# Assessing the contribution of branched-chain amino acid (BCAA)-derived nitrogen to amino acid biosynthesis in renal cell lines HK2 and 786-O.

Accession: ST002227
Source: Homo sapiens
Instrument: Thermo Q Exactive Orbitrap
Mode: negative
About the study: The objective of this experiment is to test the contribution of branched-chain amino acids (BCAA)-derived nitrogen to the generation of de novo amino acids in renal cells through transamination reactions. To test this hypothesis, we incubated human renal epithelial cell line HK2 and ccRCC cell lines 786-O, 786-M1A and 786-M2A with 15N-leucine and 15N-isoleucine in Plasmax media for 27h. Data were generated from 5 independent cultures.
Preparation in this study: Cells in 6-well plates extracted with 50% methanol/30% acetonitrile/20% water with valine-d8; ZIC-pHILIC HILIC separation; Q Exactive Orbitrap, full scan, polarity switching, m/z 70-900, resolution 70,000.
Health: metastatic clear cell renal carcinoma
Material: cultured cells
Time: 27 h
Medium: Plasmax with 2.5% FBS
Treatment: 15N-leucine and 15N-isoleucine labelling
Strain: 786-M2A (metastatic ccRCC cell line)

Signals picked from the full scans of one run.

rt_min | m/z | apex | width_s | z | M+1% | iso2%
17.90 | 87.045 | 1.0e6 | 36 | - | - | -
17.96 | 94.980 | 4.2e6 | 28 | - | - | -
17.96 | 115.076 | 1.3e6 | 303 | - | - | -
18.05 | 90.971 | 2.8e6 | 17 | - | - | -
18.05 | 80.011 | 1.3e6 | 33 | - | - | -
18.05 | 101.060 | 1.2e6 | 17 | - | - | -
18.11 | 87.045 | 1.0e6 | 38 | - | - | -
18.17 | 94.993 | 1.0e6 | 14 | - | - | -
18.22 | 93.034 | 1.9e6 | 99 | - | - | -
18.24 | 100.985 | 1.3e7 | 33 | - | - | -
18.28 | 156.942 | 1.8e6 | 27 | - | - | -
18.28 | 96.969 | 1.1e6 | 96 | - | - | -
18.32 | 94.980 | 4.6e6 | 11 | - | - | -
18.32 | 90.971 | 3.1e6 | 8 | - | - | -
18.36 | 94.980 | 4.9e6 | 6 | - | - | -
18.39 | 90.971 | 3.3e6 | 11 | - | - | -
18.53 | 94.993 | 1.2e6 | 22 | - | - | -
18.56 | 94.980 | 4.8e6 | 15 | - | - | -
18.62 | 94.993 | 1.2e6 | 5 | - | - | -
18.69 | 87.045 | 9.4e5 | 16 | - | - | -
18.77 | 90.971 | 3.7e6 | 22 | - | - | -
18.79 | 101.060 | 1.2e6 | 82 | - | - | -
18.84 | 94.993 | 1.4e6 | 13 | - | - | -
18.86 | 94.980 | 5.1e6 | 21 | - | - | -
18.88 | 91.022 | 1.3e6 | 96 | - | - | -
18.94 | 90.971 | 4.0e6 | 15 | - | - | -
18.94 | 94.993 | 1.4e6 | 12 | - | - | -
19.01 | 100.985 | 4.5e6 | 16 | - | - | -
19.03 | 94.980 | 4.9e6 | 8 | - | - | -
19.11 | 90.971 | 3.9e6 | 9 | - | - | -
19.11 | 94.993 | 1.4e6 | 5 | - | - | -
19.20 | 90.971 | 4.0e6 | 9 | - | - | -
19.24 | 87.045 | 9.2e5 | 12 | - | - | -
19.31 | 194.905 | 3.8e6 | 106 | - | - | -
19.31 | 116.928 | 2.4e6 | 69 | - | - | -
19.33 | 94.980 | 5.0e6 | 21 | - | - | -
19.41 | 94.993 | 1.5e6 | 18 | - | - | -
19.46 | 94.992 | 1.5e6 | 5 | - | - | -
19.52 | 93.034 | 1.8e6 | 33 | - | - | -
19.57 | 94.993 | 1.6e6 | 10 | - | - | -
19.61 | 96.969 | 9.6e5 | 73 | - | - | -
19.65 | 90.971 | 4.0e6 | 7 | - | - | -
19.68 | 94.980 | 4.9e6 | 17 | - | - | -
19.72 | 90.971 | 4.1e6 | 22 | - | - | -
19.83 | 94.993 | 1.7e6 | 10 | - | - | -
19.89 | 91.022 | 1.3e6 | 27 | - | - | -
19.94 | 94.980 | 4.8e6 | 7 | - | - | -
19.94 | 90.971 | 4.2e6 | 8 | - | - | -
19.94 | 101.060 | 1.2e6 | 76 | - | - | -
19.96 | 100.985 | 3.0e6 | 18 | - | - | -
19.98 | 94.993 | 1.8e6 | 8 | - | - | -
20.00 | 87.045 | 9.1e5 | 8 | - | - | -
20.15 | 94.993 | 1.9e6 | 8 | - | - | -
20.24 | 94.993 | 1.9e6 | 5 | - | - | -
20.24 | 156.942 | 9.4e5 | 29 | - | - | -
20.26 | 100.985 | 3.3e6 | 9 | - | - | -
20.41 | 91.022 | 1.3e6 | 85 | - | - | -
20.44 | 90.971 | 4.4e6 | 9 | - | - | -
20.46 | 94.980 | 4.8e6 | 52 | - | - | -
20.46 | 100.985 | 2.8e6 | 18 | - | - | -
20.46 | 94.993 | 2.1e6 | 12 | - | - | -
20.59 | 90.971 | 4.5e6 | 13 | - | - | -
20.59 | 116.928 | 3.6e6 | 5 | - | - | -
20.59 | 162.959 | 1.8e6 | 5 | - | - | -
20.59 | 156.942 | 1.2e6 | 43 | - | - | -
20.59 | 228.931 | 1.0e6 | 5 | - | - | -
20.66 | 94.993 | 2.1e6 | 7 | - | - | -
20.72 | 100.985 | 2.7e6 | 8 | - | - | -
20.94 | 90.971 | 4.3e6 | 17 | - | - | -
20.94 | 100.985 | 2.7e6 | 10 | - | - | -
21.00 | 94.980 | 4.8e6 | 15 | - | - | -
21.15 | 94.980 | 4.7e6 | 5 | - | - | -
21.37 | 87.045 | 9.4e5 | 88 | - | - | -
21.39 | 146.965 | 1.0e6 | 9 | - | - | -
21.48 | 91.022 | 1.3e6 | 64 | - | - | -
21.54 | 146.965 | 1.1e6 | 23 | - | - | -
21.61 | 105.936 | 1.2e6 | 29 | - | - | -
21.65 | 94.980 | 4.3e6 | 13 | 1 | 1 | -
21.80 | 87.045 | 9.4e5 | 32 | - | - | -
21.97 | 146.965 | 1.0e6 | 15 | - | - | -
22.39 | 87.045 | 9.2e5 | 32 | - | - | -
22.41 | 93.034 | 2.0e6 | 166 | - | - | -
22.41 | 105.936 | 1.3e6 | 60 | - | - | -
22.60 | 94.980 | 4.3e6 | 28 | - | - | -
22.77 | 91.022 | 1.3e6 | 22 | - | - | -
22.79 | 87.045 | 9.1e5 | 6 | - | - | -
22.84 | 172.957 | 2.3e6 | 106 | - | - | -
22.92 | 87.045 | 9.2e5 | 12 | - | - | -
23.03 | 94.980 | 3.8e6 | 6 | - | - | -
23.07 | 172.957 | 2.3e6 | 18 | - | - | -
23.07 | 100.985 | 1.9e6 | 49 | - | - | -
23.14 | 94.980 | 3.9e6 | 7 | - | - | -
23.20 | 194.905 | 2.0e6 | 5 | - | - | -
23.20 | 116.928 | 1.2e6 | 5 | - | - | -
23.33 | 87.045 | 9.4e5 | 22 | - | - | -
23.42 | 115.076 | 1.3e6 | 61 | - | - | -
23.50 | 87.045 | 9.7e5 | 13 | - | - | -
23.59 | 94.980 | 4.2e6 | 22 | - | - | -
23.59 | 105.936 | 1.3e6 | 96 | - | - | -
23.59 | 91.022 | 1.2e6 | 32 | - | - | -
23.68 | 100.985 | 1.8e6 | 27 | - | - | -
23.70 | 87.045 | 9.3e5 | 13 | - | - | -
23.76 | 157.123 | 9.3e5 | 34 | - | - | -
23.83 | 172.957 | 2.6e6 | 45 | - | - | -
23.89 | 91.022 | 1.2e6 | 21 | - | - | -
23.89 | 87.045 | 9.4e5 | 9 | - | - | -
24.00 | 91.022 | 1.2e6 | 6 | - | - | -
24.04 | 87.045 | 9.4e5 | 6 | - | - | -
24.07 | 94.980 | 4.1e6 | 9 | - | - | -
24.11 | 100.985 | 1.6e6 | 14 | - | - | -
24.34 | 87.045 | 9.3e5 | 48 | - | - | -
24.37 | 157.123 | 9.1e5 | 22 | - | - | -
24.41 | 100.985 | 1.7e6 | 14 | - | - | -
24.80 | 94.980 | 3.8e6 | 8 | - | - | -
24.88 | 157.123 | 9.2e5 | 22 | - | - | -
